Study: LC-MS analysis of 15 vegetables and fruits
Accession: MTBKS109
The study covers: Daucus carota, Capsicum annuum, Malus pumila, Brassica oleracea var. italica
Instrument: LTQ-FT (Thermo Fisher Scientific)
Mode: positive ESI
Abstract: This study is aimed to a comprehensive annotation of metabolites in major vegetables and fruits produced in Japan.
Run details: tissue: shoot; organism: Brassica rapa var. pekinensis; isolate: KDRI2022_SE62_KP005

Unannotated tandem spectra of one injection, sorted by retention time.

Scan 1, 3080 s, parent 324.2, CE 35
212.0 | 3; 268.1 | 100; 306.2 | 1

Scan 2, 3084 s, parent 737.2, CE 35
207.1 | 15; 291.1 | 2; 351.0 | 15; 369.0 | 100; 575.1 | 1

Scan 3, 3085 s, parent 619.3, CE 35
287.2 | 2; 452.2 | 26; 460.2 | 3; 496.1 | 3; 556.9 | 1;
575.2 | 100; 601.2 | 78

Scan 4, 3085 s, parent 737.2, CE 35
206.9 | 12; 351.1 | 12; 369.0 | 100; 370.1 | 7; 574.7 | 2;
582.9 | 1; 701.0 | 2

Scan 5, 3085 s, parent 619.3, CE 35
288.2 | 1; 452.4 | 10; 453.3 | 20; 460.6 | 1; 461.2 | 3;
497.2 | 2; 558.0 | 2; 575.4 | 20; 576.2 | 100; 601.4 | 14;
602.2 | 84

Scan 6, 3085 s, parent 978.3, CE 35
383.2 | 28; 403.1 | 15; 435.2 | 9; 471.3 | 21; 537.1 | 28;
627.1 | 28; 748.3 | 24; 796.5 | 32; 814.3 | 100; 846.0 | 21;
882.1 | 21; 906.2 | 10; 910.8 | 71; 930.3 | 25; 955.7 | 70

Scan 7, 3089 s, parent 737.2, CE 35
207.0 | 15; 291.0 | 1; 351.0 | 14; 369.0 | 100; 574.8 | 2;
701.1 | 1; 718.9 | 1

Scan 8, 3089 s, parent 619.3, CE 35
452.2 | 8; 453.2 | 16; 460.6 | 1; 461.2 | 2; 497.2 | 2;
557.9 | 1; 576.1 | 100; 602.1 | 83

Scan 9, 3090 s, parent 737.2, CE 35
207.0 | 14; 208.0 | 2; 291.1 | 2; 351.1 | 13; 352.1 | 6;
369.0 | 100; 370.1 | 23

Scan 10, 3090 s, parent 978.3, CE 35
444.5 | 40; 610.4 | 42; 702.1 | 50; 739.8 | 44; 854.7 | 93;
880.6 | 63; 932.4 | 18; 941.9 | 95; 960.2 | 92; 962.9 | 50;
978.1 | 100

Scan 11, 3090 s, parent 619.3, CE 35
452.2 | 3; 453.3 | 8; 454.3 | 15; 461.2 | 1; 462.3 | 2;
498.0 | 3; 558.8 | 2; 575.3 | 5; 577.2 | 100; 577.8 | 1;
585.1 | 2; 601.1 | 2; 602.3 | 3; 603.2 | 90

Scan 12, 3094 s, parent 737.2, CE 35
207.1 | 17; 315.2 | 1; 351.0 | 13; 369.0 | 100; 575.1 | 2;
718.3 | 2; 719.2 | 1

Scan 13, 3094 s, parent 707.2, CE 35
207.1 | 30; 291.0 | 1; 321.1 | 7; 339.1 | 55; 351.1 | 11;
369.1 | 100; 544.6 | 3; 545.4 | 2; 576.3 | 1; 577.4 | 1;
662.3 | 1; 671.2 | 1; 689.0 | 1

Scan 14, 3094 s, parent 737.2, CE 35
206.0 | 1; 207.0 | 19; 208.1 | 6; 225.1 | 2; 290.8 | 1;
315.3 | 1; 316.2 | 1; 351.1 | 13; 352.2 | 10; 369.0 | 100;
370.1 | 32; 379.2 | 1; 492.2 | 1; 575.3 | 1; 631.3 | 1;
677.3 | 1; 701.4 | 2; 702.5 | 1; 705.4 | 2; 719.1 | 6;
720.3 | 2; 729.2 | 2

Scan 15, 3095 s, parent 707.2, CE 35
207.0 | 37; 208.1 | 11; 214.1 | 1; 226.0 | 1; 261.2 | 1;
298.2 | 1; 316.4 | 1; 321.0 | 7; 322.2 | 9; 339.0 | 65;
340.2 | 35; 351.1 | 13; 352.0 | 6; 369.1 | 100; 370.1 | 60;
413.5 | 1; 451.5 | 1; 544.6 | 2; 546.3 | 2; 578.4 | 2;
587.4 | 1; 599.1 | 1; 628.3 | 3; 654.2 | 2; 671.2 | 1;
672.1 | 4; 689.3 | 3; 690.4 | 3; 691.0 | 2

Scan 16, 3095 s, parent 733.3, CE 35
224.0 | 3; 225.3 | 3; 254.2 | 4; 285.3 | 4; 289.0 | 4;
299.2 | 5; 357.2 | 5; 361.2 | 6; 372.2 | 16; 373.2 | 9;
385.4 | 5; 393.1 | 9; 462.2 | 5; 530.3 | 10; 548.1 | 11;
551.7 | 3; 557.1 | 6; 566.3 | 69; 571.1 | 6; 576.4 | 9;
582.1 | 9; 587.1 | 5; 610.1 | 100; 612.3 | 9; 646.1 | 4;
647.6 | 4; 671.3 | 53; 676.4 | 10; 689.3 | 18; 696.3 | 7;
697.3 | 5; 698.3 | 6; 700.5 | 27; 708.1 | 8; 715.1 | 96;
719.5 | 7

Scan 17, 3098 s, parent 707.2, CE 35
207.0 | 35; 321.0 | 6; 339.0 | 55; 351.0 | 13; 369.0 | 100;
544.9 | 3; 576.3 | 1

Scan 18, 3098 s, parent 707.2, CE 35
207.0 | 24; 208.0 | 5; 263.2 | 2; 274.5 | 1; 321.1 | 7;
322.2 | 1; 339.0 | 67; 340.0 | 23; 350.9 | 8; 352.2 | 3;
369.1 | 100; 370.1 | 25; 545.2 | 1; 546.0 | 1; 577.2 | 2;
592.4 | 2; 671.1 | 1; 675.1 | 1; 689.6 | 3; 690.4 | 1

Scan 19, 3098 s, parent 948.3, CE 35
538.5 | 57; 580.5 | 30; 609.4 | 18; 654.3 | 49; 677.9 | 100;
711.6 | 32; 715.4 | 81; 748.6 | 20; 750.4 | 51; 751.2 | 16;
752.2 | 14; 835.4 | 82; 915.1 | 67; 920.4 | 16; 929.5 | 30

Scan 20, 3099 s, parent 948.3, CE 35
578.8 | 100; 589.4 | 43; 611.5 | 40; 625.3 | 60; 682.3 | 65;
744.2 | 47; 768.8 | 61; 795.1 | 50; 856.7 | 96; 869.0 | 96;
899.3 | 98; 916.5 | 37; 931.7 | 84

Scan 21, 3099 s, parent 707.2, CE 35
207.0 | 48; 208.1 | 25; 209.0 | 5; 225.2 | 2; 260.9 | 2;
275.3 | 3; 291.2 | 3; 321.1 | 7; 322.2 | 5; 329.1 | 4;
339.1 | 83; 340.1 | 47; 341.1 | 36; 346.1 | 2; 350.9 | 15;
352.0 | 6; 353.2 | 15; 369.1 | 100; 370.0 | 99; 371.0 | 65;
394.7 | 2; 441.1 | 2; 510.0 | 7; 517.1 | 4; 545.0 | 3;
545.8 | 3; 547.2 | 2; 567.5 | 5; 626.2 | 2; 629.1 | 7;
655.2 | 4; 672.3 | 6; 674.0 | 2; 681.7 | 6; 690.2 | 4;
691.0 | 10

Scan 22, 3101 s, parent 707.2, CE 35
206.9 | 31; 291.1 | 1; 321.0 | 6; 339.1 | 56; 351.1 | 13;
369.0 | 100; 545.1 | 2

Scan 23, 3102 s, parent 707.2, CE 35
207.0 | 31; 208.1 | 2; 225.1 | 1; 321.0 | 9; 339.0 | 70;
340.0 | 9; 351.0 | 10; 352.1 | 1; 369.0 | 100; 370.1 | 13;
545.0 | 4; 688.9 | 1

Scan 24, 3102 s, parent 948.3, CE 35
413.3 | 44; 521.3 | 17; 591.3 | 18; 605.4 | 41; 609.2 | 12;
749.3 | 71; 763.5 | 18; 806.6 | 15; 843.3 | 18; 846.3 | 16;
930.3 | 100

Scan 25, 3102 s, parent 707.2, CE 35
207.0 | 27; 207.9 | 15; 208.9 | 13; 213.0 | 2; 215.1 | 3;
233.0 | 3; 245.1 | 2; 248.1 | 3; 262.7 | 2; 292.2 | 2;
320.9 | 2; 322.0 | 10; 323.1 | 5; 339.0 | 54; 340.1 | 91;
340.9 | 31; 351.1 | 9; 352.2 | 8; 353.1 | 2; 369.0 | 90;
370.0 | 100; 371.1 | 35; 382.3 | 2; 415.2 | 3; 461.3 | 2;
544.9 | 4; 545.9 | 2; 563.2 | 2; 585.6 | 5; 590.4 | 3;
610.4 | 2; 665.1 | 2; 690.5 | 13; 691.2 | 5; 692.4 | 1;
694.2 | 2

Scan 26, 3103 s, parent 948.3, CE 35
438.0 | 54; 557.5 | 23; 578.4 | 38; 581.5 | 33; 607.4 | 47;
654.3 | 95; 736.8 | 38; 761.2 | 15; 768.3 | 38; 899.9 | 44;
931.8 | 100

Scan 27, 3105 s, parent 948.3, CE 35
379.1 | 60; 381.0 | 21; 418.2 | 30; 557.1 | 42; 580.2 | 38;
583.3 | 38; 599.6 | 71; 700.4 | 19; 750.5 | 66; 752.6 | 42;
766.0 | 19; 782.3 | 35; 787.1 | 68; 902.8 | 41; 915.2 | 32;
929.5 | 41; 930.4 | 100

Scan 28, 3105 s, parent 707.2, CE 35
207.1 | 43; 208.2 | 13; 209.2 | 7; 225.9 | 3; 244.2 | 4;
245.1 | 3; 261.4 | 5; 288.3 | 5; 303.5 | 7; 316.0 | 3;
321.0 | 10; 323.0 | 4; 332.9 | 5; 339.1 | 87; 340.2 | 80;
341.1 | 39; 351.1 | 9; 352.2 | 11; 353.0 | 9; 368.4 | 8;
369.1 | 100; 370.1 | 83; 371.1 | 81; 397.2 | 6; 479.2 | 4;
513.5 | 4; 545.2 | 3; 546.3 | 3; 547.3 | 3; 578.6 | 4;
584.4 | 3; 646.8 | 8; 648.3 | 2; 672.2 | 3; 691.4 | 6;
698.0 | 5

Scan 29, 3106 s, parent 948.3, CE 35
381.3 | 84; 513.3 | 89; 596.2 | 61; 642.6 | 78; 719.0 | 35;
890.7 | 41; 904.5 | 100; 916.8 | 22; 934.4 | 54

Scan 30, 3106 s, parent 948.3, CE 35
339.0 | 22; 368.9 | 61; 525.7 | 47; 575.0 | 20; 643.2 | 100;
705.4 | 75; 770.3 | 25; 931.7 | 29
